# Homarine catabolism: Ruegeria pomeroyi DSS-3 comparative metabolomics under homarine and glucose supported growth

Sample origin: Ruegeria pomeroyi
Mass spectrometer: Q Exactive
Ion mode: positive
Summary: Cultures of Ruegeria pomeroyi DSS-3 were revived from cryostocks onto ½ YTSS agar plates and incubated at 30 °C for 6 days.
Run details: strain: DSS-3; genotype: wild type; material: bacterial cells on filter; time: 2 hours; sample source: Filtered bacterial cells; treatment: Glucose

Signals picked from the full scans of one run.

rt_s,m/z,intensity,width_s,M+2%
970,162.929,2.7e4,178,-
970,355.368,1.7e4,74,-
976,62.049,1.8e4,31,-
976,260.010,1.6e4,87,-
978,392.288,1.6e4,21,-
979,234.185,1.8e4,131,-
980,259.951,1.7e4,28,-
980,256.166,1.5e4,9,-
981,179.054,2.3e4,5,-
981,218.984,1.9e4,50,-
982,94.546,4.4e4,33,-
984,227.235,1.5e4,82,-
987,122.547,3.1e4,22,-
988,95.050,3.2e4,15,-
988,67.042,1.7e4,131,-
989,202.922,1.6e4,12,-
991,167.107,1.5e4,217,-
991,275.091,1.5e4,94,-
992,151.097,1.6e4,45,-
994,152.082,1.8e4,40,-
994,87.092,1.5e4,119,-
995,202.918,2.5e4,80,-
996,857.270,4.7e4,15,-
996,437.997,1.7e4,169,-
996,84.912,1.6e4,144,-
997,78.956,2.0e4,103,-
998,162.984,1.8e4,72,-
1000,60.056,2.3e4,95,-
1000,858.271,2.2e4,15,-
1000,144.138,1.5e4,128,-
1001,94.546,4.6e4,11,-
1003,95.050,3.6e4,24,-
1004,131.118,1.8e4,48,-
1005,121.029,1.5e4,11,-
1007,137.980,2.4e4,53,-
1007,169.122,1.6e4,62,-
1008,110.072,4.9e4,130,-
1010,261.946,2.5e4,47,-
1010,84.058,1.5e4,50,-
1011,243.207,1.6e4,37,-
1011,222.953,1.5e4,26,-
1012,654.225,1.8e4,12,-
1012,154.948,1.5e4,136,-
1013,239.985,2.3e4,62,-
1013,136.946,1.7e4,189,-
1013,155.118,1.5e4,45,-
1015,218.150,1.4e5,24,-
1015,204.134,2.6e4,17,-
1015,205.004,1.6e4,17,-
1015,184.029,1.5e4,13,-
1016,94.546,4.4e4,18,-
1016,63.064,2.4e4,157,-
1016,253.965,2.0e4,53,-
1016,240.132,1.6e4,15,-
1016,166.139,1.5e4,14,-
1016,355.368,1.5e4,46,-
1017,257.974,1.6e4,81,-
1018,95.050,3.2e4,11,-
1018,202.922,1.5e4,35,-
1019,222.024,2.0e4,88,-
1022,179.997,2.7e4,35,-
1025,219.989,3.7e4,183,-
1025,245.969,1.7e4,65,-
1026,238.988,2.2e4,51,-
1028,151.097,1.5e4,19,-
1029,95.050,4.4e4,15,-
1029,236.953,1.5e4,58,-
1030,259.963,1.6e4,155,-
1032,259.008,4.2e4,179,-
1034,223.021,2.0e4,122,-
1035,94.546,4.1e4,26,-
1037,120.973,8.5e4,260,-
1037,186.944,5.7e4,207,-
1038,76.076,6.6e4,32,-
1038,111.069,6.4e4,201,-
1038,133.097,4.5e4,23,-
1040,116.071,4.3e4,41,-
1040,161.999,2.7e4,67,-
1041,158.077,1.9e4,121,-
1042,111.092,1.5e4,31,-
1043,151.097,1.5e4,48,-
1044,156.077,7.7e4,198,-
1044,95.050,3.4e4,10,-
1044,154.044,2.1e4,17,-
1044,115.087,1.8e4,43,-
1045,141.114,6.2e4,126,-
1045,61.042,2.1e4,89,-
1046,124.076,1.5e4,58,-
1047,244.934,1.6e4,88,-
1051,152.092,3.2e4,37,-
1051,492.324,1.6e4,96,-
1051,202.922,1.5e4,26,-
1055,105.111,3.3e4,36,-
1060,94.546,3.9e4,22,-
1062,95.050,3.4e4,13,-
1064,124.004,3.6e4,199,-
1064,84.012,2.8e4,115,-
1065,241.019,1.8e4,90,-
1068,311.966,1.6e4,94,-
1069,94.546,3.6e4,10,-
1070,95.050,3.5e4,7,-
1073,94.546,4.7e4,11,-
1079,117.114,2.3e4,124,-
1082,94.546,3.6e4,21,-
1087,155.118,1.5e4,34,-
1088,95.050,3.8e4,20,-
1092,67.042,1.5e4,153,-
1096,94.546,3.7e4,18,-
1096,400.888,1.6e4,134,-
1098,536.165,1.5e4,62,-
1101,363.924,1.6e4,34,-
1104,165.064,3.2e4,47,-
1106,102.092,5.0e4,473,-
1108,94.546,4.6e4,14,-
1109,137.071,1.5e4,26,-
1110,162.009,2.9e4,115,-
1111,94.546,3.4e4,10,-
1112,95.050,4.0e4,6,-
1113,164.136,2.0e4,90,-
1113,124.076,1.5e4,41,-
1115,60.067,3.7e4,183,-
1115,119.084,1.9e4,18,-
1116,95.050,3.9e4,6,-
1116,171.102,1.7e4,57,-
1117,61.042,2.2e4,71,-
1118,199.181,1.6e4,6,-
1119,94.546,4.2e4,18,-
1120,91.030,3.2e4,105,-
1121,95.050,3.9e4,5,-
1121,195.123,1.8e4,26,-
1122,153.077,1.5e4,70,-
1127,144.102,1.6e4,49,-
1128,391.961,3.1e4,63,-
1128,221.071,1.5e4,61,-
1129,140.082,3.4e4,50,-
1135,95.050,4.2e4,14,-
1136,94.546,4.4e4,21,-
1143,286.249,2.7e4,169,-
1144,245.025,1.6e4,14,-
1145,441.902,1.7e4,78,-
1148,94.546,3.8e4,17,-
1150,122.072,4.7e4,142,-
1151,95.050,4.4e4,16,-
1152,96.056,2.1e4,23,-
1153,241.019,1.6e4,31,-
1154,269.125,7.1e4,54,-
1156,94.546,4.3e4,19,-
1156,363.924,1.6e4,33,-
1157,95.050,4.4e4,8,-
1157,164.007,1.5e4,35,-
1158,137.082,1.5e4,9,-
1158,188.128,1.5e4,103,-
1163,138.969,1.5e4,71,-
1165,95.050,4.4e4,11,-
1165,352.259,2.4e4,82,-
1166,304.992,3.2e4,154,-
1169,61.049,1.1e5,290,-
1169,216.096,1.7e4,55,-
1170,150.027,3.8e4,494,-
1170,166.050,1.7e4,35,-
1170,251.135,1.5e4,31,-
1173,130.086,1.2e5,27,-
1175,84.081,4.0e4,29,-
1176,100.025,1.4e5,74,-
1176,94.546,4.0e4,16,-
1178,100.076,1.1e5,207,-
1180,95.050,4.8e4,8,-
1182,420.332,1.5e4,15,-
1182,195.065,1.6e4,90,-
1183,95.050,5.1e4,8,-
1183,341.942,2.8e4,135,-
1183,396.916,1.9e4,11,-
1188,94.546,4.5e4,13,-
1188,140.082,3.4e4,62,-
1189,104.050,1.8e4,44,-
1191,60.067,3.5e4,32,-
1201,94.546,4.7e4,16,-
1202,100.076,1.0e5,9,-
1202,95.050,5.2e4,14,-
1205,303.958,1.8e4,9,-
1205,125.108,1.5e4,42,-
1208,179.011,1.8e4,41,-
1212,112.062,3.3e4,22,-
1214,94.547,4.0e4,30,-
1216,100.076,1.0e5,13,-
1216,171.102,1.5e4,30,-
1216,114.055,1.5e4,78,-
1217,136.112,8.8e4,170,-
1220,60.067,3.8e4,15,-
1223,94.546,3.7e4,9,-
1225,60.067,3.8e4,7,-
1225,245.025,1.8e4,14,-
1225,108.057,1.5e4,24,-
1226,155.107,1.7e4,60,-
1227,95.050,5.4e4,32,-
1227,94.546,5.1e4,24,-
1228,102.034,5.0e4,378,-
1229,238.115,2.2e4,23,-
1229,156.983,1.5e4,14,-
1231,137.071,1.6e4,10,-
1232,176.122,1.1e5,29,-
1232,130.098,2.4e4,23,-
1232,176.116,2.1e4,30,-
1233,184.124,1.2e5,26,-
1233,184.130,4.0e4,26,-
1233,248.123,3.8e4,31,-
1233,222.024,1.5e4,82,-
1234,207.109,2.7e4,30,-
1234,167.104,1.5e4,30,-
1235,197.101,1.7e4,23,-
1235,210.072,1.5e4,10,-
1237,198.185,2.6e4,9,-
1237,138.105,1.9e4,12,-
1238,229.117,3.3e4,23,-
1238,219.109,1.9e4,30,-
1240,158.093,2.1e4,26,-
1240,214.180,1.7e4,22,-
1240,247.089,1.5e4,26,-
1241,99.045,1.5e4,118,-
1242,224.100,2.2e4,50,-
1242,187.132,1.5e4,20,-
1243,105.045,1.7e4,111,-
1243,119.084,1.6e4,81,-
1244,100.025,1.7e5,77,-
1244,184.037,1.6e4,26,-
1245,95.050,4.9e4,5,-
1248,60.067,3.8e4,29,-
1249,101.108,2.6e4,16,-
1250,165.064,2.9e4,42,-
1250,139.075,1.5e4,92,-
1251,90.526,1.5e4,26,-
1253,95.050,6.1e4,11,-
1258,150.103,1.6e4,37,-
1260,94.546,4.2e4,10,-
1264,165.030,1.6e4,44,-
1265,156.102,1.5e4,124,-
1266,91.543,1.5e4,29,-
1268,100.076,1.1e5,97,-
1270,94.546,4.7e4,21,-
1270,304.937,1.5e4,32,-
1271,216.096,2.0e4,36,-
1273,240.143,1.6e4,44,-
1274,95.050,5.9e4,7,-
1278,100.025,1.6e5,39,-
1279,92.037,1.6e5,44,-
1282,74.061,9.8e4,255,-
1282,183.939,1.6e4,58,-
1284,94.546,4.4e4,17,-
1284,199.950,1.8e4,67,-
1284,185.941,1.8e4,34,-
1285,200.034,1.5e4,57,-
1286,60.067,3.8e4,27,-
1286,259.916,1.6e4,43,-
1287,64.017,9.0e4,110,-
1287,222.966,2.8e4,29,-
1287,105.043,2.5e4,15,-
1287,154.086,1.6e4,28,-
1287,86.097,1.5e4,10,-
1288,112.062,5.2e4,18,-
1288,120.056,1.6e4,23,-
1289,95.050,6.1e4,9,-
1290,119.069,4.3e4,362,-
1290,161.999,2.2e4,63,-
1292,233.980,1.6e4,79,-
1294,73.040,6.7e4,108,-
1294,140.082,4.2e4,105,-
1295,94.547,2.9e4,27,-
1298,61.068,1.6e4,176,-
1299,95.050,7.1e4,13,-
1301,94.546,3.5e4,32,-
1303,139.050,1.7e4,27,-
1303,132.102,1.5e4,18,-
1304,60.067,3.8e4,9,-
1304,202.918,1.5e4,20,-
1304,165.064,3.0e4,25,-
1305,140.082,4.8e4,13,-
1307,203.956,2.3e4,80,-
1307,331.011,1.6e4,75,-
1309,119.082,3.0e4,5,-
1311,304.248,1.8e4,85,-
1311,125.020,1.8e4,73,-
1314,95.050,6.3e4,10,-
1315,125.082,3.9e4,200,-
1317,112.112,4.5e4,131,-
1317,142.086,1.6e4,19,-
1318,92.037,1.5e5,65,-
1318,221.987,1.7e4,75,-
1318,307.956,1.5e4,24,-
1320,95.050,6.1e4,5,-
1325,73.040,7.7e4,51,-
1327,124.059,4.2e4,36,-
1327,138.969,1.5e4,71,-
1332,94.546,4.1e4,11,-
1333,61.042,3.1e4,113,-
1333,128.107,1.6e4,348,-
1333,343.296,1.6e4,102,-
1334,91.042,1.5e4,8,-
1339,140.017,2.0e4,20,-
1339,193.159,1.5e4,61,-
1341,122.970,1.7e4,187,-
1343,108.058,1.6e4,38,-
1343,280.984,1.5e4,26,-
1343,95.050,7.4e4,30,-
1343,179.011,1.7e4,90,-
1343,195.123,1.5e4,26,-
1343,125.096,1.5e4,127,-
1344,119.083,1.7e4,19,-
1344,121.973,1.5e4,60,-
1345,223.097,1.1e5,588,-
1347,94.546,3.6e4,19,-
1347,437.926,1.7e4,53,-
1348,244.935,2.0e4,103,-
1348,149.060,1.6e4,51,-
1348,87.092,1.5e4,33,-
1349,181.122,1.7e4,17,-
1353,95.050,6.7e4,5,-
1353,150.103,1.7e4,66,-
1354,145.986,1.5e4,33,-
1355,94.546,5.0e4,10,-
1355,211.169,1.7e4,17,-
1356,302.998,1.5e4,16,-
1357,62.983,3.9e4,176,-
1357,94.547,2.9e4,9,-
1357,240.142,1.6e4,72,-
1357,143.082,1.5e4,34,-
1358,95.050,6.7e4,4,-
1358,124.076,1.7e4,96,-
1361,104.050,1.6e4,22,-
1362,95.050,7.1e4,4,-
1363,245.969,1.5e4,41,-
1363,154.123,1.6e4,10,-
1366,187.978,1.5e4,48,-
1368,171.138,1.7e4,118,-
1370,188.128,1.7e4,112,-
1371,61.049,1.6e5,7,-
1372,110.072,6.2e4,209,-
1373,94.546,4.4e4,21,-
1373,199.950,1.8e4,15,-
1373,141.091,1.6e4,149,-
1374,60.067,3.7e4,37,-
1374,101.060,1.6e4,37,-
1375,73.066,1.8e4,42,-
1375,222.024,1.7e4,18,-
1376,115.087,2.4e4,14,-
1376,61.062,2.1e4,19,-
1376,345.916,1.5e4,10,-
1376,289.958,1.5e4,23,-
1377,261.946,3.3e4,11,-
1377,132.102,1.7e4,30,-
1378,74.061,1.7e5,101,-
1378,94.546,5.1e4,14,-
1378,390.940,1.5e4,51,-
1378,439.995,1.5e4,13,-
1379,156.102,1.5e4,13,-
1380,166.050,1.5e4,7,-
1381,302.998,1.8e4,41,-
1381,145.019,1.7e4,28,-
1381,179.093,1.6e4,18,-
1383,86.061,9.1e4,23,-
1383,155.107,1.6e4,30,-
1384,229.144,2.1e4,43,-
1384,140.017,1.8e4,33,-
1385,95.050,1.2e5,24,-
1385,60.067,3.2e4,9,-
1385,307.956,2.0e4,64,-
1385,223.058,2.0e4,40,-
1385,172.959,1.5e4,14,-
1385,179.990,1.5e4,25,-
1386,183.029,1.2e5,120,-
1386,95.044,6.0e4,601,-
1386,240.022,4.3e4,40,-
1386,239.985,3.8e4,100,-
1387,253.965,4.3e4,75,-
1387,219.989,4.1e4,133,-
1387,227.018,3.5e4,84,-
1387,201.973,1.8e4,52,-
1388,163.033,8.7e4,628,-
1388,267.976,4.2e4,41,-
1388,207.073,3.4e4,62,-
1388,437.997,2.7e4,42,-
1388,396.970,2.2e4,26,-
1388,415.982,1.7e4,23,-
1388,227.228,1.6e4,71,-
1388,208.040,1.5e4,22,-
1389,237.987,9.4e4,117,-
1389,195.975,8.0e4,199,-
1389,270.012,2.4e4,20,-
1389,496.917,1.9e4,29,-
1389,220.990,1.7e4,23,-
1390,313.000,1.3e5,137,-
1390,225.021,1.1e5,144,-
1390,201.039,6.1e4,102,-
1390,199.006,4.8e4,69,-
1390,179.054,3.4e4,11,-
1390,201.030,3.1e4,49,-
1390,233.980,2.9e4,29,-
1390,223.021,2.4e4,36,-
1390,523.896,1.9e4,46,-
1390,127.050,1.7e4,27,-
1390,221.071,1.6e4,40,-
